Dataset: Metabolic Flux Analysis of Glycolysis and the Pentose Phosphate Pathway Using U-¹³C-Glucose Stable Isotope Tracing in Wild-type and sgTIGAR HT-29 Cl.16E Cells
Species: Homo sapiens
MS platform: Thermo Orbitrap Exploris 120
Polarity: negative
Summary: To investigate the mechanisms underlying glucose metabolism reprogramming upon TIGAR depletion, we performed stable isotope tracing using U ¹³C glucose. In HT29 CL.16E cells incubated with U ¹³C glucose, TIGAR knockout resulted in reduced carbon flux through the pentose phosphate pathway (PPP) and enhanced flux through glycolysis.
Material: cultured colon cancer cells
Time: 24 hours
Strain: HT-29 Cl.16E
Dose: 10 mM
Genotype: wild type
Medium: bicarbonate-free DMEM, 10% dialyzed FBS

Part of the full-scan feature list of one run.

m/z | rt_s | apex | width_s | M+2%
78.9590 | 373 | 1.3e6 | 2 | -
111.0088 | 374 | 1.2e6 | 1 | -
241.0595 | 374 | 3.8e5 | 2 | -
111.0088 | 374 | 1.5e6 | 1 | -
136.0539 | 374 | 8.0e5 | 1 | -
313.9951 | 374 | 3.7e5 | 3 | -
259.0225 | 374 | 2.0e6 | 2 | -
112.0121 | 374 | 8.1e5 | 2 | -
216.0181 | 374 | 5.6e5 | 3 | -
281.0279 | 374 | 3.1e5 | 2 | -
194.0298 | 375 | 8.2e5 | 4 | -
236.0234 | 375 | 7.6e5 | 2 | -
809.9546 | 375 | 2.1e5 | 4 | -
88.0403 | 375 | 2.0e5 | 2 | -
96.9696 | 375 | 1.1e6 | 4 | -
113.0155 | 375 | 8.8e5 | 2 | -
519.4814 | 375 | 8.4e5 | 4 | -
239.0335 | 375 | 5.9e5 | 2 | -
263.9765 | 375 | 5.8e5 | 4 | -
240.0369 | 375 | 4.1e5 | 3 | -
238.0302 | 375 | 3.8e5 | 2 | -
798.9631 | 375 | 3.6e5 | 3 | -
556.9633 | 375 | 3.6e5 | 6 | -
812.4618 | 375 | 2.9e5 | 4 | -
265.1479 | 375 | 2.8e5 | 4 | -
218.0128 | 375 | 2.5e5 | 2 | -
120.0125 | 375 | 2.3e5 | 2 | -
169.9852 | 375 | 2.2e5 | 2 | -
724.2014 | 375 | 2.2e5 | 2 | -
717.0432 | 375 | 2.2e5 | 4 | 32
392.9033 | 375 | 1.7e6 | 4 | 5
433.0457 | 375 | 1.5e6 | 5 | 24
96.9601 | 375 | 1.3e6 | 1 | -
137.0573 | 375 | 1.2e6 | 4 | -
527.9578 | 375 | 1.1e6 | 4 | 13
410.9139 | 375 | 1.1e6 | 4 | -
266.9825 | 375 | 7.0e5 | 4 | -
197.0398 | 375 | 6.8e5 | 3 | -
267.4841 | 375 | 6.2e5 | 4 | -
527.9705 | 375 | 5.4e5 | 10 | -
554.9565 | 375 | 5.4e5 | 5 | -
791.9893 | 375 | 4.8e5 | 4 | -
278.8717 | 375 | 3.6e5 | 4 | -
735.2384 | 375 | 3.5e5 | 2 | -
536.9875 | 375 | 3.2e5 | 4 | -
396.9167 | 375 | 3.2e5 | 4 | -
786.9743 | 375 | 3.0e5 | 3 | -
797.9607 | 375 | 2.8e5 | 2 | -
296.8823 | 375 | 2.4e5 | 4 | -
631.9555 | 375 | 2.4e5 | 6 | -
613.9438 | 375 | 2.3e5 | 2 | -
550.9853 | 375 | 2.2e5 | 3 | -
570.9719 | 375 | 2.2e5 | 3 | -
546.9723 | 375 | 2.0e5 | 2 | -
158.9256 | 375 | 2.0e5 | 3 | -
522.9932 | 376 | 1.8e6 | 3 | -
522.4915 | 376 | 1.6e6 | 3 | -
217.0030 | 376 | 1.5e6 | 8 | -
519.9830 | 376 | 1.1e6 | 3 | -
510.0019 | 376 | 1.0e6 | 5 | -
530.4655 | 376 | 7.5e5 | 3 | -
614.9777 | 376 | 7.4e5 | 5 | -
615.9809 | 376 | 7.1e5 | 6 | -
192.0231 | 376 | 5.4e5 | 8 | -
524.9986 | 376 | 3.5e5 | 3 | -
811.4595 | 376 | 3.5e5 | 2 | -
545.9698 | 376 | 3.4e5 | 4 | -
472.0221 | 376 | 3.3e5 | 3 | -
516.9730 | 376 | 3.1e5 | 4 | -
599.0061 | 376 | 2.9e5 | 3 | -
810.4546 | 376 | 2.8e5 | 2 | -
536.4827 | 376 | 2.7e5 | 2 | -
414.9273 | 376 | 2.4e5 | 3 | -
473.0253 | 376 | 2.4e5 | 3 | 26
235.9737 | 376 | 2.4e5 | 6 | -
632.9588 | 376 | 2.1e5 | 3 | -
202.0788 | 376 | 1.4e6 | 5 | -
426.0222 | 376 | 1.3e6 | 5 | -
521.9899 | 376 | 9.3e5 | 3 | -
203.0866 | 376 | 8.0e5 | 4 | -
138.0607 | 376 | 6.1e5 | 4 | -
616.9850 | 376 | 5.5e5 | 6 | 33
345.0089 | 376 | 4.8e5 | 7 | -
267.9857 | 376 | 4.7e5 | 4 | -
598.0033 | 376 | 4.5e5 | 4 | -
609.9609 | 376 | 4.5e5 | 6 | -
508.9984 | 376 | 4.2e5 | 5 | -
264.4740 | 376 | 4.1e5 | 4 | -
544.4667 | 376 | 3.5e5 | 3 | -
268.4872 | 376 | 3.1e5 | 2 | -
535.9835 | 376 | 9.8e5 | 4 | -
113.0155 | 376 | 8.7e5 | 2 | -
202.0263 | 376 | 8.5e5 | 5 | -
531.4683 | 376 | 7.6e5 | 3 | -
789.9839 | 376 | 4.9e5 | 4 | -
799.4637 | 376 | 3.1e5 | 4 | -
813.4643 | 376 | 2.7e5 | 3 | -
394.9008 | 376 | 2.6e5 | 3 | -
471.0188 | 376 | 2.4e5 | 4 | -
630.9515 | 376 | 2.4e5 | 5 | -
557.9670 | 376 | 2.2e5 | 3 | -
524.4977 | 376 | 7.7e5 | 4 | -
591.9925 | 376 | 5.7e5 | 4 | -
130.0874 | 376 | 3.3e5 | 25 | -
549.9397 | 376 | 2.7e5 | 5 | -
184.0102 | 376 | 2.2e5 | 2 | -
555.9596 | 377 | 4.8e5 | 6 | -
544.9683 | 377 | 4.0e5 | 4 | -
800.9713 | 377 | 3.6e5 | 4 | -
196.0365 | 377 | 1.5e6 | 4 | -
798.4622 | 377 | 2.9e5 | 4 | -
136.0540 | 377 | 1.8e6 | 3 | -
812.9643 | 377 | 2.7e5 | 4 | -
197.0398 | 378 | 8.2e5 | 2 | -
173.0092 | 378 | 3.4e5 | 11 | -
537.0005 | 378 | 2.0e5 | 9 | -
112.0517 | 378 | 6.4e5 | 21 | -
114.0189 | 379 | 7.3e5 | 6 | -
427.0872 | 379 | 1.9e6 | 4 | -
113.0155 | 379 | 1.2e6 | 8 | -
533.9905 | 379 | 7.5e5 | 10 | -
196.8949 | 379 | 4.3e5 | 8 | -
535.9973 | 379 | 2.9e5 | 10 | -
129.0194 | 379 | 2.0e5 | 11 | -
112.0122 | 379 | 1.1e6 | 5 | -
532.9872 | 379 | 8.3e5 | 10 | -
345.0897 | 379 | 2.4e5 | 2 | -
430.0974 | 380 | 2.1e6 | 4 | 9
429.0940 | 380 | 1.7e6 | 4 | -
338.0665 | 380 | 1.2e6 | 2 | 6
229.0466 | 380 | 1.2e6 | 3 | 17
197.0398 | 380 | 1.0e6 | 1 | -
428.0908 | 380 | 9.3e5 | 3 | -
432.1040 | 380 | 7.7e5 | 4 | -
343.0831 | 380 | 6.7e5 | 2 | -
340.0730 | 380 | 6.1e5 | 2 | -
342.0797 | 380 | 5.4e5 | 2 | -
247.0572 | 380 | 5.2e5 | 3 | 19
235.0668 | 380 | 4.2e5 | 3 | -
254.9912 | 380 | 3.6e5 | 2 | -
232.0567 | 380 | 3.2e5 | 3 | -
233.0601 | 380 | 2.7e5 | 3 | -
254.0808 | 380 | 2.0e5 | 3 | -
261.0113 | 380 | 1.3e6 | 2 | -
114.0189 | 380 | 8.5e5 | 4 | -
236.0701 | 380 | 4.8e5 | 3 | -
234.0634 | 380 | 2.8e5 | 3 | -
447.0626 | 380 | 2.7e5 | 4 | -
237.0735 | 380 | 2.4e5 | 3 | -
194.0298 | 380 | 9.5e5 | 2 | -
534.9939 | 380 | 5.2e5 | 10 | -
390.0467 | 380 | 4.2e5 | 2 | -
388.0400 | 380 | 3.9e5 | 3 | -
175.0159 | 380 | 2.7e5 | 11 | -
555.9725 | 380 | 2.3e5 | 6 | -
386.0333 | 380 | 7.5e5 | 3 | 8
391.0502 | 380 | 4.3e5 | 2 | 11
87.0087 | 381 | 3.0e5 | 11 | -
554.9691 | 381 | 2.4e5 | 7 | -
141.0170 | 381 | 1.3e6 | 3 | -
187.9957 | 381 | 9.6e5 | 4 | -
96.9696 | 381 | 7.9e5 | 13 | -
133.0143 | 381 | 7.7e5 | 2 | -
297.0002 | 381 | 2.2e5 | 5 | -
229.9520 | 381 | 2.1e5 | 3 | -
197.0399 | 382 | 1.5e6 | 3 | -
194.0298 | 382 | 8.8e5 | 3 | -
294.9935 | 382 | 2.1e5 | 6 | -
305.0902 | 382 | 4.7e5 | 4 | -
88.9880 | 382 | 4.6e5 | 10 | -
303.0834 | 382 | 4.4e5 | 3 | -
197.0398 | 383 | 1.5e6 | 2 | -
317.0991 | 383 | 4.7e5 | 3 | 24
269.0997 | 383 | 3.2e5 | 2 | -
288.9496 | 383 | 2.2e5 | 8 | -
194.9059 | 384 | 1.5e6 | 7 | -
268.0964 | 384 | 2.6e5 | 2 | -
266.0896 | 384 | 2.3e5 | 3 | -
171.9106 | 384 | 2.3e5 | 5 | -
267.0930 | 384 | 2.0e5 | 3 | -
137.0277 | 384 | 1.5e6 | 5 | -
135.0210 | 384 | 6.3e5 | 4 | -
261.0728 | 384 | 1.5e6 | 3 | 10
133.0143 | 384 | 8.7e5 | 3 | -
354.0612 | 384 | 4.3e5 | 3 | -
92.0345 | 384 | 2.7e5 | 2 | -
275.0885 | 384 | 2.5e5 | 2 | 18
356.0680 | 384 | 2.3e5 | 2 | -
359.0780 | 384 | 2.7e5 | 2 | -
116.9286 | 385 | 6.4e5 | 2 | -
118.0141 | 385 | 4.1e5 | 2 | -
136.0243 | 385 | 1.3e6 | 9 | -
272.8832 | 385 | 2.4e5 | 10 | -
271.0572 | 386 | 5.0e5 | 3 | 7
407.0277 | 386 | 2.9e5 | 4 | -
195.9058 | 386 | 2.6e5 | 11 | -
78.9591 | 386 | 6.5e5 | 5 | -
410.0378 | 386 | 3.3e5 | 3 | -
92.0345 | 386 | 2.6e5 | 2 | -
194.9059 | 386 | 1.6e6 | 7 | -
